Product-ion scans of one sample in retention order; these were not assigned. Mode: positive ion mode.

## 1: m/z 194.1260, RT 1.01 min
very strong [>60%]: 135.0447. strong [25-60%]: 107.0476. medium [5-25%]: 77.9606, 84.9597, 92.9001, 96.0652, 98.0626, 118.9449, 126.9675, 131.0028, 132.9623, 135.0953, 136.0481, 149.0495, 149.0816, 158.9745, 164.9843, 172.9609, 174.0674, 190.9680. weak [<5%]: 82.9305, 111.9352, 120.9595, 148.0378, 187.9700.

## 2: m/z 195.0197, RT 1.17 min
very strong [>60%]: 135.0441. strong [25-60%]: 98.0618, 107.0506. medium [5-25%]: 77.0065, 82.9325, 116.9642, 119.0004, 122.0930, 126.0233, 126.9649, 128.9425, 136.0468, 137.0953, 141.1368, 141.9693, 154.0760, 155.9765, 158.9923, 164.9845, 169.9202, 171.9658, 186.9334. weak [<5%]: 98.9515.

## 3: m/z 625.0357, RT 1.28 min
very strong [>60%]: 622.0276. medium [5-25%]: 540.0070, 623.0303. weak [<5%]: 477.9881, 558.0185.

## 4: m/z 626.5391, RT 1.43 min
very strong [>60%]: 623.0322. medium [5-25%]: 478.9959, 541.0074, 559.0104, 624.0308. weak [<5%]: 457.9830, 475.9928, 477.9866, 540.0099, 542.0091.

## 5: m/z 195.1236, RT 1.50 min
very strong [>60%]: 135.0449. strong [25-60%]: 107.0518. medium [5-25%]: 84.9590, 95.0503, 100.0783, 101.9373, 102.9491, 108.0536, 116.9301, 118.9210, 118.9418, 120.9289, 135.0888, 136.0493, 152.1065, 154.0745, 154.9447, 165.1348, 168.9272, 169.0856, 169.1382, 171.0178, 171.0328, 174.9696, 176.9793, 179.9330.

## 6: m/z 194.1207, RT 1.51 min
very strong [>60%]: 135.0442. medium [5-25%]: 84.9628, 87.9085, 90.9043, 91.0225, 96.0814, 96.9333, 98.9836, 99.9921, 104.9631, 107.0472, 118.9993, 121.0635, 123.9548, 128.9500, 134.9170, 146.8815, 149.0111, 154.0745, 158.9730, 164.9783, 169.0692, 183.9123, 185.9828, 194.1186.

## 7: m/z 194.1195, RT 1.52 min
very strong [>60%]: 135.0437. strong [25-60%]: 107.0485. medium [5-25%]: 80.9938, 84.9427, 84.9595, 98.0570, 102.9478, 105.9502, 109.0932, 112.9894, 116.9588, 118.9411, 121.0226, 121.0784, 123.9996, 128.9522, 131.9325, 132.9281, 144.9136, 159.0329, 161.9563, 172.9527, 177.0585, 194.1201. weak [<5%]: 134.0717.

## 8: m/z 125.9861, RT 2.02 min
very strong [>60%]: 84.9593. medium [5-25%]: 83.0598, 84.0831, 86.9533, 96.0445, 96.9977, 102.9760, 104.0484.

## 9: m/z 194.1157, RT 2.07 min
very strong [>60%]: 135.0439. strong [25-60%]: 107.0496. medium [5-25%]: 81.0687, 84.9668, 98.0619, 105.9345, 110.9742, 132.9014, 134.9438, 135.0229, 136.0474, 158.9957, 162.9147, 162.9725, 167.0620, 176.0915, 194.1174. weak [<5%]: 141.1376.

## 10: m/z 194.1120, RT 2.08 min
very strong [>60%]: 135.0447. strong [25-60%]: 107.0487, 164.9831. medium [5-25%]: 84.9592, 98.0609, 105.0718, 110.0693, 120.0795, 124.1150, 125.9637, 132.0030, 132.9321, 132.9653, 134.9437, 136.0736, 138.0783, 139.9455, 141.1113, 141.9759, 149.0080, 174.9864, 180.9197, 190.9673.

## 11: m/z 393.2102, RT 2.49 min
very strong [>60%]: 393.2097. medium [5-25%]: 91.0527, 128.8987, 131.0056, 158.9767, 163.0358, 195.0504, 209.0329, 213.1275, 220.9617, 224.9038, 224.9367, 231.0249, 248.0853, 252.9690, 264.8676, 270.0024, 273.9586, 286.9442, 289.9409, 290.9898, 291.0243, 301.1370, 308.8434, 333.1675, 334.8585, 358.0114, 365.8850.

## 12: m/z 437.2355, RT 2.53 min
very strong [>60%]: 437.2346. medium [5-25%]: 83.0593, 92.9478, 111.0763, 117.0677, 136.9240, 175.1202, 180.0873, 181.0206, 197.1267, 200.8661, 205.0565, 209.1186, 239.9769, 248.8964, 272.9902, 278.9361, 296.8693, 300.9215, 302.9117, 303.9857, 336.9105, 341.0541, 342.8410, 347.8624, 348.8319, 355.0133, 359.8979.

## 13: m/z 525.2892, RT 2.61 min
very strong [>60%]: 525.2859. medium [5-25%]: 80.9453, 83.0729, 98.9772, 144.9303, 160.9203, 187.1125, 203.9823, 220.9586, 223.0626, 235.1388, 242.9395, 272.1025, 272.9052, 274.8604, 309.6757, 316.8438, 328.9274, 329.6674, 333.9605, 336.3441, 354.9023, 360.9230, 360.9759, 368.8950, 382.3920, 398.0323, 401.3372.

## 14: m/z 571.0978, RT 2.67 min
very strong [>60%]: 301.0732. medium [5-25%]: 279.0915, 293.0142, 302.0772. weak [<5%]: 226.0261, 294.0147, 303.0708.

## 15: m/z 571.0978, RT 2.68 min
very strong [>60%]: 301.0730. medium [5-25%]: 204.0444, 279.0928, 293.0133, 302.0736, 363.0121. weak [<5%]: 156.0094, 226.0275, 280.0919, 303.0713, 345.0015.

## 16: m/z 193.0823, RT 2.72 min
very strong [>60%]: 135.0450. medium [5-25%]: 82.0628, 91.0516, 107.0481, 108.0567, 112.9911, 124.0211, 136.9450, 143.0000, 150.9423, 156.0809, 164.9864, 167.1221, 175.0101, 175.0595, 187.0600, 189.9994, 191.0785.

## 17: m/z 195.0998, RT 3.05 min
very strong [>60%]: 135.0429. strong [25-60%]: 107.0476. medium [5-25%]: 79.0547, 92.0610, 98.0600, 108.0569, 109.0509, 124.9908, 131.0010, 136.0456, 152.0782, 152.9559, 158.9258, 164.9843, 169.1308, 174.9836, 176.0699, 176.9780, 179.0997, 180.9155, 183.9144, 193.1209. weak [<5%]: 105.0720, 170.0212.

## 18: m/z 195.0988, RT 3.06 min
very strong [>60%]: 135.0436. medium [5-25%]: 77.0366, 84.9611, 97.0147, 98.0615, 102.9700, 107.0458, 108.0525, 126.9740, 151.9406, 154.0745, 169.1314, 181.1059, 195.1016. weak [<5%]: 99.0025, 120.9518, 124.1081, 131.0015.

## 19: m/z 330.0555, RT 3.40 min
very strong [>60%]: 92.0455, 156.0109, 249.8316, 262.0081. strong [25-60%]: 93.0532, 108.0422, 116.9998, 127.0496, 130.9987, 152.8955, 156.0792, 177.9411, 188.9148, 195.0083, 202.0305, 214.9117, 218.0135, 225.9227, 230.0390, 244.9439, 246.9181, 259.0619, 269.0531, 270.0746, 289.0587, 293.0533, 305.0056, 314.0937.

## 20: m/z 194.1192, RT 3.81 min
very strong [>60%]: 107.0490, 135.0441. medium [5-25%]: 82.9833, 93.0578, 101.9368, 116.0005, 117.0314, 133.9527, 137.0976, 154.9722, 170.0663, 176.9120, 192.0946. weak [<5%]: 84.9586.

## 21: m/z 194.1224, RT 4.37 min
very strong [>60%]: 135.0437. strong [25-60%]: 107.0490. medium [5-25%]: 84.9617, 122.0615, 124.1104, 131.0033, 136.0472, 153.1108. weak [<5%]: 86.0571, 98.9764, 108.0533, 112.9193, 149.1069, 161.0948, 170.9617.

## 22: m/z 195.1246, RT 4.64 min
very strong [>60%]: 107.0486, 135.0437. strong [25-60%]: 136.0465. medium [5-25%]: 103.0357, 111.0786, 124.1155, 134.9443, 137.0245, 153.1064, 161.9667, 193.0802. weak [<5%]: 102.9953, 141.0837, 175.9643.

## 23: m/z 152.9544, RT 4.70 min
very strong [>60%]: 127.0735. strong [25-60%]: 83.0615, 92.8966, 110.0728, 115.9651, 128.0226.

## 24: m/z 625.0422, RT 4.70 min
very strong [>60%]: 622.0292. medium [5-25%]: 540.0066, 623.0291. weak [<5%]: 477.9875, 558.0170.

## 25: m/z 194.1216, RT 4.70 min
very strong [>60%]: 107.0490, 135.0442. medium [5-25%]: 79.0554, 80.0520, 92.9052, 98.0601, 105.0206, 108.0525, 110.0610, 117.9369, 118.0005, 124.1164, 134.1005, 136.0472, 152.9485, 157.0634, 168.9943, 176.0611, 177.9665, 179.9628, 180.1041, 189.0450, 190.0323, 192.1013. weak [<5%]: 138.0062.

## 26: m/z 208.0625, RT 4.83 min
very strong [>60%]: 84.9598. strong [25-60%]: 82.9799, 86.0659, 176.9798, 182.0526, 201.1326, 206.0550. medium [5-25%]: 88.9912, 131.0035, 140.0486, 147.0905, 155.1580, 166.9839, 168.0826, 204.9315.

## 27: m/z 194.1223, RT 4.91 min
very strong [>60%]: 135.0434. strong [25-60%]: 107.0508. medium [5-25%]: 84.9581, 97.1035, 98.9856, 102.9272, 105.0720, 108.0537, 114.0336, 124.9399, 134.9409, 136.0490, 145.0640, 153.0611, 182.9131, 188.0183. weak [<5%]: 86.9902, 99.0007, 106.0786, 152.0712, 167.0600.

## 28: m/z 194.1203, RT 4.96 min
very strong [>60%]: 135.0435. medium [5-25%]: 98.9838, 100.0753, 107.0509, 109.0272, 119.0482, 133.9762, 194.1181. weak [<5%]: 163.0399.

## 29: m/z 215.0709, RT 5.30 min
very strong [>60%]: 184.1113. strong [25-60%]: 84.9591, 84.9967, 85.0297, 97.0661, 108.9179, 127.0435, 130.9991, 155.9918. medium [5-25%]: 91.0533, 102.9523, 105.0011, 112.9237, 119.0722, 121.0191, 133.9295, 138.9997, 149.0111, 158.9256, 164.0395, 170.0941, 173.9580, 176.9388, 183.9769, 212.1046.

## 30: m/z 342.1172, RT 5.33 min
very strong [>60%]: 268.0977, 328.1022. strong [25-60%]: 269.0992, 314.0934, 342.1175. medium [5-25%]: 83.1172, 104.1015, 136.9191, 158.0960, 180.8138, 186.2229, 212.1080, 222.1477, 232.9573, 242.1246, 247.8875, 276.0880, 288.0720, 292.0862, 305.0839, 316.0763, 319.0998, 328.1371, 333.1139, 334.1047, 338.1193, 339.1102, 340.1326.

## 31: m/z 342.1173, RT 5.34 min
very strong [>60%]: 268.0971. strong [25-60%]: 269.1002, 342.1180. medium [5-25%]: 184.1132, 286.1111, 305.0791, 314.0888, 316.0892, 319.0962, 328.1046, 333.1128, 334.0923, 340.1293. weak [<5%]: 281.8892, 292.1161, 319.7344, 331.0570, 333.2015.

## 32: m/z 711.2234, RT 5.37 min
very strong [>60%]: 398.0911, 416.1015. medium [5-25%]: 336.1195, 399.0952, 417.1057. weak [<5%]: 337.1266, 388.0701, 418.1037.

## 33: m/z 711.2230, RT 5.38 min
very strong [>60%]: 398.0908, 416.1023. medium [5-25%]: 336.1221, 399.0956, 417.1050. weak [<5%]: 337.1260, 388.0719, 418.1039.

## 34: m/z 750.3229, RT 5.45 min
very strong [>60%]: 336.1195. medium [5-25%]: 127.0897, 133.0673, 142.9359, 156.9442, 224.9442, 225.0159, 336.0826, 339.4062, 348.1821, 359.0100, 388.9891, 402.7072, 441.8515, 471.0638, 501.8573, 507.8546, 544.7205, 548.9702, 566.9210, 614.8975, 617.9351, 618.9880, 624.0182, 624.9624, 630.9650, 656.6980, 718.9644.

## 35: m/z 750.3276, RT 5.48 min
very strong [>60%]: 336.1206. strong [25-60%]: 337.1228. medium [5-25%]: 437.1901, 438.1919. weak [<5%]: 120.0826, 504.9307, 563.3408, 720.0120.

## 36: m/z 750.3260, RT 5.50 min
very strong [>60%]: 336.1198. medium [5-25%]: 337.1240, 437.1964, 438.1954. weak [<5%]: 338.1266, 394.9353.

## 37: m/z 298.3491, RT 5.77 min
very strong [>60%]: 298.3466. strong [25-60%]: 186.2221. medium [5-25%]: 84.9579, 90.9502, 97.0980, 140.0728, 152.9117, 156.9265, 170.9006, 179.0003, 187.2318, 189.9073, 190.9636, 206.9257, 208.9260, 211.1198, 223.0908, 229.9470, 230.9333, 257.1765, 266.9644, 274.0347, 282.2773, 285.0624.

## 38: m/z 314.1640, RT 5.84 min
very strong [>60%]: 268.0970. medium [5-25%]: 79.0531, 112.9903, 162.9194, 214.1308, 250.9402, 254.8438, 269.1075, 286.1062, 288.9340, 312.3215. weak [<5%]: 157.0824, 162.0074, 180.0514, 182.8863, 184.1118, 191.9136, 214.9086, 232.9236, 257.9460, 287.1046, 301.1024, 310.9039.

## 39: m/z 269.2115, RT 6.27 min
very strong [>60%]: 186.2232. strong [25-60%]: 83.0854. medium [5-25%]: 105.0718, 148.0803, 184.1116, 185.2141, 187.2257, 212.1047, 222.1359, 263.1083.

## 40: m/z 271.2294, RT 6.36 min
very strong [>60%]: 186.2200, 187.2292, 211.0442, 254.2462. strong [25-60%]: 125.0920, 141.1308, 149.0907, 184.1981, 212.1128, 213.0149, 214.1327, 269.1179.

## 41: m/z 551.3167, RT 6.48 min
very strong [>60%]: 551.3192. medium [5-25%]: 90.9751, 171.0663, 189.0141, 218.9243, 353.2692, 366.8146, 372.9656, 393.1923, 404.2547, 419.2283, 481.9975, 506.1133, 534.0242, 548.3864. weak [<5%]: 351.1742.

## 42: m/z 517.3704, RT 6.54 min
very strong [>60%]: 517.3718. medium [5-25%]: 459.3300. weak [<5%]: 128.9553, 130.1562, 134.0204, 158.9603, 177.0657, 187.0330, 216.0674, 220.1377, 263.1546, 264.9304, 281.0525, 284.2995, 290.8600, 301.1426, 315.1899, 350.2458, 429.0596, 456.2079, 460.3358, 515.1880.

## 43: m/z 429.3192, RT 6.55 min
very strong [>60%]: 429.3185. strong [25-60%]: 90.9777. medium [5-25%]: 151.0250, 158.9637, 180.9598, 226.9490, 267.0536, 295.1351. weak [<5%]: 142.9534, 176.0720, 184.8876, 208.0348, 209.1182, 231.0559, 255.2309, 295.1626, 311.2923, 352.2001, 365.1343, 390.2271, 392.1334, 402.0811, 426.3241, 427.2997.

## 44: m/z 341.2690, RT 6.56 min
very strong [>60%]: 341.2690. medium [5-25%]: 79.0527, 81.0710, 82.0742, 83.0860, 86.0950, 93.0718, 95.0849, 97.0655, 97.1005, 98.0704, 107.0870, 114.0818, 121.1040, 122.1049, 128.1076, 135.1204, 150.0974, 154.9482, 158.1791, 164.1531, 167.1443, 195.1408, 198.1931, 241.2770, 266.1584, 322.3183, 339.3470.

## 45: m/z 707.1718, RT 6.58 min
very strong [>60%]: 707.1654. strong [25-60%]: 226.9522. medium [5-25%]: 90.9835, 158.9628, 200.9502, 227.8732, 227.9591, 252.8690, 282.9747, 310.9291, 319.1427, 349.1810, 366.9729, 373.7373, 437.1959, 438.2111, 503.3079, 506.9508, 530.1141, 533.3092, 537.5182, 540.8771, 568.4749, 582.8236, 640.9976, 703.4106, 703.4519, 704.4185.

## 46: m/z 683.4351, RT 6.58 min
very strong [>60%]: 683.4348. medium [5-25%]: 98.0578, 216.9353, 244.9448, 279.0788, 289.1605, 293.1677, 345.8876, 346.7879, 355.0778, 357.1215, 371.0969, 400.8467, 409.2353, 412.9819, 462.8940, 492.7623, 500.7944, 521.9487, 543.2216, 597.3386, 621.3644, 636.7117, 676.9516, 679.4403, 680.4757, 681.4052, 681.4671.

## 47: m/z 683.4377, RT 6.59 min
very strong [>60%]: 683.4315. medium [5-25%]: 90.9739, 124.9707, 160.9239, 174.9509, 177.0587, 184.8874, 190.9316, 224.1620, 226.9458, 242.9401, 264.9277, 267.9988, 274.9931, 276.8694, 308.8300, 336.9369, 345.2348, 359.0282, 360.0333, 394.9074, 410.3091, 411.0959, 419.2255, 598.3770, 652.9052, 666.8421, 681.7454.

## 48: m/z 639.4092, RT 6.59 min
very strong [>60%]: 639.4092. medium [5-25%]: 90.9769, 174.9579, 184.0486, 186.0818, 200.9535, 232.9033, 286.1781, 287.1242, 291.2304, 294.8615, 331.2589, 374.8173, 378.0853, 388.7752, 417.2316, 430.8729, 432.7885, 441.2053, 455.2024, 459.2252, 462.8155, 551.2728, 553.3010, 568.4794, 623.4033, 636.4584, 637.0994.

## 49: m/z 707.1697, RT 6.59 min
very strong [>60%]: 707.1739. strong [25-60%]: 200.9516. medium [5-25%]: 158.9646, 202.8972, 226.9506, 242.8405, 294.8645, 300.8176, 323.1433, 326.3311, 368.8794, 371.2331, 378.9380, 405.2067, 414.9867, 422.8756, 432.2184, 437.2708, 452.2631, 514.7440, 514.8930, 605.5195, 614.0753, 645.0115, 661.3800, 683.3787, 705.4436, 705.4886.

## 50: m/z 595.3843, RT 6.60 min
very strong [>60%]: 595.3802. medium [5-25%]: 90.9761, 121.0998, 123.0497, 128.9574, 184.8856, 228.8961, 229.1838, 242.9615, 246.2399, 252.8774, 255.0799, 307.2029, 320.8587, 344.2191, 346.7876, 388.8571, 394.8874, 410.1078, 459.1131, 563.3486, 581.3230. weak [<5%]: 200.9528, 266.1293, 335.2148, 357.2092, 368.3506, 389.8499.

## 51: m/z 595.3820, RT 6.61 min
very strong [>60%]: 595.3784. medium [5-25%]: 184.8893, 200.9510, 209.0760, 218.9140, 229.0533, 245.8327, 253.8733, 283.1214, 320.8586, 510.2812. weak [<5%]: 128.9454, 152.0696, 155.0663, 187.1089, 194.0765, 227.9556, 240.9435, 252.8766, 264.9293, 281.3290, 329.0285, 352.9104, 409.1082, 436.8886, 509.2940, 586.4033, 593.3953.

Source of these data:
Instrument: maXis
Run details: run type: pooled QC; method: polar C18 reverse phase, positive ESI, maXis Q-ToF
Title: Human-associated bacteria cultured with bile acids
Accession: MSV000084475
